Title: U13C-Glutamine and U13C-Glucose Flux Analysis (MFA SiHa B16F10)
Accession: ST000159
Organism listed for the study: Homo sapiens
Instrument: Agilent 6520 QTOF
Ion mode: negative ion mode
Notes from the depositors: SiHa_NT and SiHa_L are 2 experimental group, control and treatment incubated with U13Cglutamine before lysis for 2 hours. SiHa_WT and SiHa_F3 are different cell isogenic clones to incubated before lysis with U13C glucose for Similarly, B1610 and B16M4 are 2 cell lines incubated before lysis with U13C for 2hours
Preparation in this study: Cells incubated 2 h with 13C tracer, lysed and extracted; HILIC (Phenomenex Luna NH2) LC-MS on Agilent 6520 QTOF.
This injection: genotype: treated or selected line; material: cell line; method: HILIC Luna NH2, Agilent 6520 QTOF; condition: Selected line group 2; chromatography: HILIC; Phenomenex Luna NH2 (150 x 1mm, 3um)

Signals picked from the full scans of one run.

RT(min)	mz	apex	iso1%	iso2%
3.90	259.245	3.4e3	-	-
3.90	435.294	2.5e3	-	-
3.90	429.081	1.3e3	-	-
3.90	744.512	1.2e3	-	-
3.90	229.089	1.1e3	-	-
3.90	85.030	1.1e3	-	-
3.91	859.612	1.4e3	-	-
3.91	729.528	1.4e3	-	-
3.91	910.630	1.2e3	-	-
3.91	730.532	1.1e3	-	-
3.93	736.500	3.2e3	-	-
3.93	727.516	2.3e3	-	-
3.93	368.119	1.9e3	-	-
3.93	441.173	1.4e3	-	-
3.93	383.168	1.3e3	-	-
3.93	285.043	1.1e3	-	-
3.93	242.220	1.1e3	-	-
3.95	555.272	1.6e3	-	-
3.95	509.290	1.5e3	-	-
3.95	203.000	1.4e3	-	-
3.95	403.138	1.2e3	-	-
3.96	299.138	2.7e3	-	-
3.96	841.566	2.4e3	-	-
3.96	728.523	1.8e3	-	-
3.96	60.045	1.6e3	-	-
3.96	731.528	1.3e3	-	-
3.96	286.999	1.2e3	-	-
3.96	853.571	1.2e3	-	-
3.98	439.300	2.4e3	-	-
3.98	249.185	2.3e3	-	-
3.98	298.246	1.9e3	-	-
3.98	389.135	1.1e3	-	-
4.00	482.174	3.5e3	-	-
4.00	475.133	2.4e3	-	-
4.00	343.227	1.7e3	-	-
4.00	867.579	1.3e3	-	-
4.01	764.558	3.0e3	-	-
4.01	529.260	1.6e3	-	-
4.01	694.487	1.2e3	-	-
4.01	734.531	1.1e3	-	-
4.03	447.135	2.0e3	-	-
4.03	704.573	1.4e3	-	-
4.03	399.112	1.2e3	-	-
4.03	366.032	1.2e3	-	-
4.06	765.551	2.3e3	-	-
4.06	277.139	2.0e3	-	-
4.06	343.166	2.0e3	-	-
4.06	225.185	1.7e3	-	-
4.06	314.163	1.6e3	-	-
4.06	343.220	1.6e3	-	-
4.06	739.510	1.4e3	-	-
4.06	814.553	1.3e3	52	-
4.06	732.522	1.2e3	-	-
4.06	231.213	1.1e3	-	-
4.08	818.626	1.7e3	-	-
4.08	221.186	1.1e3	-	-
4.08	229.138	1.1e3	-	-
4.10	413.283	1.2e3	-	-
4.10	512.295	1.1e3	-	-
4.10	855.524	1.1e3	-	-
4.11	270.217	2.3e3	-	-
4.11	226.075	1.2e3	-	-
4.11	335.141	1.2e3	-	-
4.11	171.138	1.1e3	-	-
4.13	766.542	1.6e3	-	-
4.13	935.644	1.2e3	-	-
4.15	455.296	2.9e3	-	-
4.15	270.214	2.1e3	-	-
4.15	882.528	2.1e3	-	-
4.15	567.219	2.0e3	-	-
4.15	733.530	1.7e3	-	-
4.15	183.072	1.2e3	-	-
4.16	186.084	2.7e3	-	-
4.16	213.185	2.2e3	-	-
4.16	356.174	1.9e3	-	-
4.16	563.226	1.7e3	-	-
4.16	837.548	1.4e3	-	-
4.16	463.224	1.2e3	-	-
4.16	335.143	1.1e3	-	-
4.16	332.165	1.1e3	-	-
4.18	707.520	3.1e3	53	-
4.18	91.032	2.8e3	-	-
4.18	117.037	2.7e3	-	-
4.18	182.074	2.6e3	-	-
4.18	166.061	2.4e3	-	-
4.18	290.046	2.1e3	-	-
4.18	199.078	1.6e3	-	-
4.18	482.295	1.5e3	-	-
4.18	868.569	1.5e3	-	-
4.20	881.520	3.5e3	-	-
4.20	136.016	2.2e3	-	-
4.20	188.986	1.9e3	-	-
4.20	153.032	1.6e3	-	-
4.20	152.040	1.3e3	-	-
4.20	561.221	1.3e3	-	-
4.20	60.018	1.2e3	-	-
4.20	560.222	1.1e3	-	-
4.21	573.214	3.4e3	-	-
4.21	151.041	3.2e3	-	-
4.21	572.217	2.6e3	-	-
4.21	245.093	1.8e3	-	-
4.21	566.220	1.3e3	-	-
4.21	569.210	1.3e3	-	-
4.21	285.045	1.3e3	-	-
4.21	305.047	1.1e3	-	-
4.23	90.020	2.6e3	-	-
4.23	122.045	1.9e3	-	-
4.23	381.078	1.4e3	-	-
4.23	767.557	1.3e3	-	-
4.23	366.107	1.1e3	-	-
4.25	371.154	3.3e3	-	-
4.25	298.147	3.2e3	-	-
4.25	146.081	1.8e3	-	-
4.25	872.557	1.6e3	85	-
4.25	286.108	1.2e3	-	-
4.26	910.554	3.5e3	-	-
4.26	482.292	2.6e3	-	-
4.26	299.257	2.4e3	-	-
4.26	217.041	1.9e3	-	-
4.26	441.171	1.9e3	-	-
4.26	547.219	1.7e3	-	-
4.26	868.557	1.6e3	-	-
4.26	222.049	1.6e3	-	-
4.26	271.222	1.4e3	-	-
4.26	244.068	1.2e3	-	-
4.26	366.030	1.1e3	-	-
4.28	843.546	2.9e3	-	-
4.28	245.094	1.8e3	-	-
4.28	444.234	1.8e3	-	-
4.28	114.031	1.8e3	-	-
4.28	897.576	1.2e3	85	67
4.28	413.187	1.1e3	-	-
4.30	807.504	2.6e3	-	-
4.30	120.042	1.9e3	-	-
4.30	245.134	1.3e3	-	-
4.30	168.065	1.1e3	-	-
4.30	824.562	1.1e3	-	-
4.30	225.072	1.1e3	-	-
4.31	258.152	1.5e3	-	-
4.31	173.957	1.1e3	-	-
4.31	61.093	1.1e3	-	-
4.33	895.586	1.9e3	67	-
4.33	811.521	1.2e3	-	-
4.33	789.540	1.1e3	-	-
4.33	291.099	1.1e3	-	-
4.35	871.550	3.1e3	-	-
4.35	807.509	2.3e3	64	27
4.35	844.550	1.7e3	-	-
4.35	483.260	1.6e3	-	-
4.35	249.063	1.5e3	-	-
4.35	385.076	1.4e3	-	-
4.35	629.435	1.4e3	-	-
4.35	291.050	1.4e3	-	-
4.35	874.561	1.2e3	53	-
4.36	297.240	1.8e3	-	-
4.36	270.152	1.6e3	-	-
4.36	915.581	1.5e3	54	-
4.36	284.169	1.2e3	-	-
4.38	357.152	2.3e3	-	-
4.38	788.527	2.0e3	-	-
4.38	331.266	1.2e3	-	-
4.38	553.188	1.2e3	-	-
4.38	424.204	1.1e3	-	-
4.38	416.205	1.1e3	-	-
4.40	294.178	1.8e3	-	-
4.40	543.233	1.1e3	-	-
4.41	810.513	2.0e3	-	-
4.41	241.082	1.1e3	-	-
4.43	789.530	1.3e3	-	-
4.43	209.069	1.1e3	-	-
4.46	334.142	1.2e3	-	-
4.48	214.091	1.9e3	-	-
4.48	286.105	1.2e3	-	-
4.50	894.583	1.6e3	-	-
4.50	199.075	1.2e3	-	-
4.51	220.053	1.9e3	-	-
4.53	286.108	1.3e3	-	-
4.53	275.108	1.3e3	-	-
4.55	242.082	2.4e3	-	-
4.56	290.041	3.2e3	-	-
4.56	213.085	3.1e3	-	-
4.56	153.033	1.2e3	-	-
4.58	271.226	2.9e3	-	-
4.58	914.579	2.2e3	-	-
4.58	200.081	2.0e3	-	-
4.58	897.591	1.3e3	-	-
4.58	873.559	1.2e3	-	-
4.58	847.577	1.1e3	-	-
4.60	390.187	1.1e3	-	-
4.61	387.181	3.0e3	-	-
4.61	229.093	2.0e3	-	-
4.61	489.374	1.5e3	39	-
4.63	152.041	1.3e3	-	-
4.63	365.120	1.1e3	-	-
4.65	479.180	1.5e3	-	-
4.65	782.571	1.4e3	-	-
4.68	893.581	2.5e3	-	-
4.68	177.041	1.4e3	-	-
4.68	156.064	1.2e3	-	-
4.70	138.019	1.8e3	-	-
4.70	653.542	1.1e3	-	-
4.71	198.074	3.2e3	-	-
4.71	781.568	2.7e3	-	-
4.71	374.156	1.8e3	-	-
4.71	329.150	1.1e3	-	-
4.71	183.138	1.1e3	-	-
4.73	389.129	1.7e3	-	-
4.73	331.126	1.4e3	-	-
4.73	388.815	1.2e3	-	-
4.73	312.154	1.1e3	-	-
4.75	892.578	2.3e3	-	-
4.76	865.569	2.9e3	-	-
4.76	871.577	1.5e3	-	-
4.78	594.510	2.4e3	-	-
4.78	286.100	1.2e3	-	-
4.80	779.561	2.2e3	-	-
4.80	272.105	2.1e3	-	-
4.80	466.175	1.9e3	-	-
4.80	254.126	1.6e3	-	-
4.80	849.588	1.1e3	-	-
4.81	599.231	3.5e3	59	28
4.81	844.572	1.8e3	85	-
4.81	897.614	1.6e3	-	-
4.81	794.567	1.6e3	-	-
4.81	283.187	1.3e3	-	-
4.81	256.127	1.2e3	-	-
4.81	570.465	1.1e3	-	-
4.83	158.126	3.3e3	-	-
4.83	389.308	2.0e3	32	-
4.83	595.513	1.2e3	-	-
4.85	318.120	3.2e3	-	-
4.85	842.578	2.2e3	-	-
4.85	407.155	2.1e3	-	-
4.85	873.602	2.1e3	-	-
4.85	534.489	1.7e3	-	-
4.85	876.629	1.3e3	-	-
4.85	851.605	1.2e3	-	-
4.85	205.157	1.1e3	-	-
4.85	213.147	1.1e3	-	-
4.86	847.606	2.6e3	-	-
4.86	212.074	1.8e3	-	-
4.86	479.173	1.5e3	-	-
4.88	235.180	1.8e3	-	-
4.88	283.111	1.4e3	-	-
4.88	795.560	1.3e3	61	-
4.88	386.817	1.2e3	-	-
4.90	843.574	2.3e3	-	-
4.90	261.083	2.1e3	-	-
4.90	848.597	1.7e3	-	-
4.90	898.621	1.5e3	-	-
4.90	331.266	1.4e3	-	-
4.90	264.064	1.2e3	-	-
4.91	338.037	2.9e3	-	-
4.91	248.079	2.0e3	-	-
4.91	924.644	1.4e3	-	-
4.91	846.576	1.1e3	-	-
4.93	793.563	2.9e3	-	-
4.93	374.154	1.6e3	-	-
4.95	895.606	2.3e3	64	-
4.95	93.035	1.8e3	-	-
4.95	291.102	1.5e3	-	-
4.96	766.528	1.8e3	-	-
4.96	368.116	1.4e3	-	-
4.96	381.158	1.1e3	-	-
4.98	869.590	1.7e3	75	-
4.98	899.608	1.5e3	-	-
5.00	227.997	1.9e3	-	-
5.00	874.597	1.4e3	-	-
5.00	369.123	1.2e3	-	-
5.01	819.581	3.1e3	55	49
5.01	346.142	2.7e3	-	-
5.01	817.577	2.4e3	-	-
5.01	874.608	1.3e3	-	-
5.03	738.507	2.7e3	52	-
5.03	283.108	1.2e3	-	-
5.05	272.104	1.3e3	-	-
5.05	331.121	1.2e3	-	-
5.06	374.141	2.4e3	-	-
5.06	146.067	1.3e3	-	-
5.06	260.060	1.2e3	-	-
5.06	242.015	1.1e3	-	-
5.06	916.596	1.1e3	-	-
5.08	818.569	2.0e3	-	-
5.08	329.119	1.7e3	-	-
5.08	876.615	1.4e3	-	-
5.08	852.569	1.2e3	-	-
5.08	126.904	1.1e3	-	-
5.10	921.633	1.6e3	58	46
5.10	299.073	1.2e3	-	-
5.10	367.029	1.1e3	-	-
5.11	424.184	3.1e3	25	-
5.11	377.147	1.7e3	-	-
5.13	391.152	2.4e3	-	-
5.13	245.126	1.8e3	-	-
5.13	792.543	1.8e3	-	-
5.13	369.115	1.4e3	-	-
5.13	243.069	1.3e3	-	-
5.13	355.143	1.2e3	-	-
5.15	388.162	2.5e3	-	-
5.15	483.198	2.1e3	-	-
5.15	103.055	2.0e3	-	-
5.15	336.123	1.6e3	-	-
5.15	536.223	1.1e3	-	-
5.16	406.148	3.5e3	-	-
5.16	391.148	2.8e3	-	-
5.16	187.092	1.4e3	-	-
5.16	253.119	1.3e3	-	-
5.18	217.029	3.6e3	-	-
5.18	519.188	3.5e3	34	-
5.18	341.126	1.4e3	-	-
5.18	385.153	1.3e3	-	-
5.18	688.490	1.0e3	-	-
5.20	356.136	3.0e3	-	-
5.20	429.158	3.0e3	-	-
5.20	714.507	2.2e3	-	-
5.20	355.133	1.5e3	-	-
5.20	159.098	1.4e3	-	-
5.20	152.042	1.1e3	-	-
5.21	374.129	3.1e3	-	-
5.21	849.565	1.8e3	-	-
5.21	492.193	1.4e3	-	-
5.21	517.227	1.4e3	-	-
5.23	233.092	3.3e3	-	-
5.23	246.075	2.5e3	-	-
5.23	767.533	1.3e3	-	-
5.25	463.195	3.0e3	-	-
5.25	352.142	2.5e3	-	-
5.26	346.134	2.3e3	-	-
5.26	535.218	2.1e3	48	-
5.26	287.102	1.6e3	-	-
5.26	272.100	1.3e3	-	-
5.26	100.038	1.1e3	-	-
5.28	282.038	1.6e3	-	-
5.28	495.194	1.6e3	-	-
5.28	441.140	1.1e3	-	-
5.29	407.164	2.5e3	-	-
5.29	415.155	2.3e3	-	-
5.29	641.208	1.5e3	48	-
5.29	481.078	1.4e3	-	-
5.31	867.584	2.2e3	73	-
5.31	227.200	1.9e3	-	-
5.31	368.131	1.6e3	-	-
5.31	241.035	1.5e3	-	-
5.31	256.101	1.2e3	-	-
5.31	641.212	1.1e3	66	-
5.33	661.268	2.6e3	-	-
5.33	299.071	2.0e3	-	-
5.33	377.051	1.8e3	-	-
5.33	852.582	1.3e3	-	-
5.34	142.065	2.1e3	-	-
5.34	483.211	1.8e3	-	-
5.34	399.116	1.8e3	-	-
5.34	618.229	1.3e3	-	-
5.36	246.077	2.1e3	-	-
5.36	332.109	1.3e3	-	-
5.38	461.187	2.7e3	-	-
5.38	445.288	1.1e3	-	-
5.38	283.106	1.1e3	-	-
5.39	374.122	2.4e3	-	-
5.39	408.160	1.7e3	-	-
5.39	983.006	1.4e3	-	-
5.39	793.556	1.4e3	-	-
5.41	131.083	2.0e3	-	-
5.41	330.111	1.7e3	-	-
5.41	261.066	1.2e3	-	-
5.43	360.118	2.8e3	-	-
5.43	335.121	2.7e3	-	-
5.44	329.108	3.5e3	-	-
5.44	223.044	1.4e3	-	-
5.46	372.113	3.5e3	-	-
5.46	824.580	2.2e3	56	-
5.46	352.148	1.4e3	-	-
5.46	355.125	1.4e3	-	-
5.48	376.157	2.5e3	-	-
5.48	239.215	1.1e3	-	-
5.49	117.021	1.5e3	-	-
5.49	152.042	1.3e3	-	-
5.51	125.023	2.6e3	-	-
5.51	851.597	1.6e3	-	-
5.51	368.120	1.2e3	-	-
5.53	294.112	1.7e3	-	-
5.53	159.099	1.5e3	-	-
5.53	375.136	1.1e3	-	-
5.56	502.200	3.0e3	23	-
5.56	330.106	1.8e3	-	-
5.56	600.319	1.2e3	-	-
5.58	177.041	1.7e3	-	-
5.59	141.017	2.8e3	-	-
5.59	331.116	1.4e3	-	-
5.61	599.314	2.9e3	-	-
5.61	360.120	2.7e3	-	-
5.61	850.594	2.3e3	-	-
5.61	256.098	1.7e3	-	-
5.61	131.059	1.3e3	-	-
5.63	131.089	1.5e3	-	-
5.63	275.107	1.3e3	-	-
5.63	341.123	1.2e3	-	-
5.64	407.158	1.5e3	-	-
5.66	294.115	2.0e3	-	-
5.66	361.120	1.2e3	-	-
